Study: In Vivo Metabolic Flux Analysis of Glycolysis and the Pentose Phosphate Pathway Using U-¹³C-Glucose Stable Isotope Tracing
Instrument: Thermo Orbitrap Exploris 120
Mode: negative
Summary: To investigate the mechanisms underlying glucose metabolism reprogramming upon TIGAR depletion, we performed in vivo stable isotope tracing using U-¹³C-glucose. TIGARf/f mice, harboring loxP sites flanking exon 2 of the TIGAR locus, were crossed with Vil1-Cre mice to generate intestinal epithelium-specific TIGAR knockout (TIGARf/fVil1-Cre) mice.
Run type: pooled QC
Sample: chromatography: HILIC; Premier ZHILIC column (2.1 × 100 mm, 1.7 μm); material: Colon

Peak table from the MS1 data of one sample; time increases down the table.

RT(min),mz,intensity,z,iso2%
2.16,299.0210,2.9e5,-,-
2.17,280.0125,6.1e5,1,39
2.17,159.9392,4.3e5,-,-
2.17,281.0104,3.1e5,1,9
2.17,168.9893,4.7e5,-,-
2.18,103.0401,2.1e6,-,-
2.18,160.9355,1.1e6,-,-
2.18,265.1479,8.4e5,-,-
2.19,194.9058,1.7e6,-,-
2.20,320.9556,5.1e5,-,-
2.20,134.8947,4.6e5,-,-
2.20,168.9893,4.3e5,-,-
2.20,170.8332,3.5e5,-,-
2.21,141.0169,5.9e5,-,-
2.21,117.0194,3.9e5,-,-
2.21,262.9865,2.6e5,-,-
2.21,85.0043,3.6e5,-,-
2.22,208.0649,6.1e5,1,-
2.22,99.0088,4.9e5,1,-
2.22,221.0303,3.1e5,-,-
2.22,191.9838,5.1e5,-,-
2.23,141.0169,8.0e5,-,-
2.23,142.9986,7.7e5,1,-
2.23,142.0510,2.7e5,-,-
2.23,173.0092,7.7e5,-,-
2.23,71.0139,6.6e5,-,-
2.23,127.0401,3.7e5,-,-
2.24,283.0823,8.3e5,1,4
2.24,117.0557,5.9e5,1,-
2.24,89.0244,2.4e6,-,-
2.24,191.9838,5.0e5,-,-
2.24,141.0170,7.3e5,-,-
2.24,168.9893,4.6e5,-,-
2.25,71.0138,1.1e6,-,-
2.25,208.1190,4.2e5,-,-
2.25,85.0295,3.9e5,-,-
2.25,204.1241,5.2e5,1,-
2.25,101.0244,3.9e5,1,-
2.25,339.0733,2.7e5,-,-
2.26,222.1347,1.1e6,1,-
2.27,293.2082,1.3e6,1,-
2.27,337.2345,5.8e5,-,-
2.27,145.0506,2.9e5,-,-
2.28,212.0904,1.3e6,1,-
2.28,288.0766,1.1e6,1,-
2.28,246.0282,8.7e5,1,36
2.28,398.2660,7.7e5,-,-
2.28,153.0306,7.7e5,1,-
2.28,306.0493,7.5e5,1,35
2.28,265.0366,6.5e5,-,-
2.28,190.0510,2.7e5,-,-
2.28,116.9285,9.2e5,-,-
2.28,359.1500,6.6e5,1,-
2.28,299.1379,5.7e5,1,8
2.28,304.1038,4.6e5,1,-
2.29,317.1017,5.8e5,-,-
2.29,247.0260,4.8e5,1,-
2.29,190.0357,2.6e5,-,-
2.29,448.1963,1.0e6,-,-
2.29,203.0866,3.3e5,-,-
2.29,131.0844,3.2e5,-,-
2.30,377.1227,1.1e6,-,-
2.30,379.1179,3.6e5,-,-
2.30,307.0472,2.0e6,-,-
2.30,142.9986,1.0e6,-,-
2.30,168.9894,4.9e5,-,-
2.30,99.0088,3.8e5,-,-
2.30,87.0087,3.5e5,-,-
2.31,166.0179,1.8e6,-,-
2.31,173.0091,7.8e5,-,-
2.31,187.1088,3.5e5,-,-
2.31,160.0074,3.0e5,-,-
2.31,137.0357,2.6e5,-,-
2.31,231.1350,1.1e6,1,-
2.31,73.0295,5.8e5,-,-
2.31,189.0338,4.5e5,-,-
2.31,293.1755,4.4e5,1,-
2.31,206.1034,3.0e5,-,-
2.32,158.9391,9.3e5,-,-
2.32,297.1933,3.1e5,-,-
2.32,199.0379,6.5e5,1,35
2.32,354.0761,6.1e5,1,31
2.32,193.0288,4.9e5,-,-
2.33,144.0302,2.7e5,-,-
2.33,103.0401,1.1e6,-,-
2.33,334.1192,9.0e5,1,69
2.34,173.0091,1.4e6,1,-
2.34,267.0349,5.1e5,1,-
2.34,122.9758,3.6e5,-,-
2.34,376.0483,3.1e5,-,-
2.34,208.1190,2.9e5,-,-
2.34,112.9880,2.6e5,-,-
2.34,89.0244,2.4e6,-,-
2.34,71.0138,1.8e6,1,-
2.34,265.1479,9.6e5,1,-
2.34,127.0401,9.3e5,1,5
2.34,262.9865,6.7e5,-,-
2.34,101.0244,6.4e5,-,-
2.34,111.0564,5.5e5,-,-
2.34,143.0462,4.9e5,-,-
2.34,224.0234,4.7e5,-,-
2.35,103.0401,9.9e5,-,-
2.35,85.0295,6.7e5,-,-
2.35,141.0169,6.5e5,-,-
2.35,114.9341,3.8e5,-,-
2.35,245.9837,4.1e5,1,-
2.35,304.9747,2.6e5,-,-
2.36,226.9964,1.1e6,-,-
2.36,117.9287,8.5e5,1,-
2.36,99.0088,8.5e5,-,-
2.36,85.0043,8.4e5,-,-
2.36,181.0506,7.5e5,1,-
2.36,251.1037,3.8e5,-,-
2.36,111.0088,3.2e5,-,-
2.36,288.9828,3.0e5,-,-
2.36,129.0194,5.6e5,-,-
2.37,170.8332,3.3e5,-,-
2.37,217.0030,2.5e6,-,-
2.37,99.0088,7.4e5,1,-
2.37,386.0940,4.2e5,1,-
2.37,119.0170,3.2e5,-,-
2.37,226.0124,2.6e5,-,-
2.38,194.0492,9.8e5,1,5
2.38,160.9358,5.4e5,-,-
2.38,154.9474,5.3e5,-,-
2.38,359.0750,4.9e5,1,32
2.38,290.9450,3.2e5,-,-
2.38,172.9579,3.2e5,-,-
2.38,94.9806,2.9e5,-,-
2.38,194.9058,1.8e6,-,-
2.38,109.0407,6.9e5,1,-
2.38,195.9058,2.8e5,-,-
2.38,175.0877,2.7e5,-,-
2.39,132.0125,1.1e6,-,-
2.39,278.0549,4.1e5,1,40
2.39,190.0179,1.3e6,-,-
2.39,112.0404,8.5e5,1,-
2.39,359.0169,3.3e5,-,-
2.40,345.0957,2.3e6,1,33
2.40,109.0408,6.4e5,-,-
2.40,372.1147,6.1e5,1,-
2.40,228.9934,3.7e5,-,-
2.40,145.0506,2.6e5,-,-
2.41,132.0125,1.3e6,1,6
2.41,205.0717,4.7e5,-,-
2.41,442.1389,3.4e5,1,-
2.42,167.0174,3.7e5,-,-
2.42,79.9573,5.3e5,-,-
2.42,106.9808,4.9e5,-,-
2.42,167.0213,2.1e6,1,6
2.42,160.9358,8.2e5,-,-
2.42,191.9838,5.0e5,-,-
2.42,357.9264,3.8e5,-,-
2.43,203.0824,4.9e5,-,-
2.43,172.8300,2.8e5,1,49
2.43,159.9392,3.8e5,-,-
2.43,248.9512,3.5e5,-,-
2.43,168.0221,3.3e5,-,-
2.44,191.9838,4.5e5,-,-
2.44,262.8804,2.8e5,-,-
2.44,160.9355,8.6e5,-,-
2.44,178.0179,4.6e5,-,-
2.45,260.8834,4.5e5,-,-
2.45,224.9067,7.5e5,-,-
2.46,380.0461,2.7e5,-,-
2.46,180.0336,5.9e5,1,-
2.46,168.9893,4.2e5,-,-
2.47,223.0758,5.2e5,1,-
2.47,94.9808,5.1e5,-,-
2.47,173.0091,6.5e5,-,-
2.47,356.0014,4.5e5,-,-
2.47,122.9758,3.3e5,-,-
2.47,273.9754,3.0e5,-,-
2.47,114.0309,1.5e6,1,-
2.47,97.0043,1.2e6,-,-
2.47,117.9287,8.3e5,-,-
2.47,478.0686,6.2e5,1,7
2.47,89.0244,4.8e5,-,-
2.47,238.9128,3.6e5,-,-
2.47,417.0463,3.6e5,-,-
2.47,345.9761,3.6e5,-,-
2.47,140.0102,3.5e5,-,-
2.47,100.9336,3.1e5,-,-
2.47,392.1199,2.7e5,1,-
2.48,476.1434,1.6e6,1,-
2.48,344.0510,1.3e6,1,41
2.48,549.1387,7.0e5,1,-
2.48,345.0487,6.7e5,1,7
2.48,354.0761,5.9e5,1,33
2.48,475.1457,3.8e5,-,-
2.48,114.9341,3.5e5,-,-
2.48,383.1085,3.1e5,1,-
2.48,258.9582,8.7e5,-,-
2.48,378.1205,8.5e5,-,-
2.48,381.0255,3.5e5,1,33
2.49,127.9990,4.7e5,-,-
2.49,175.0248,2.9e5,-,-
2.50,260.9553,5.7e5,1,-
2.50,288.0766,5.1e5,1,-
2.50,100.9880,2.8e5,-,-
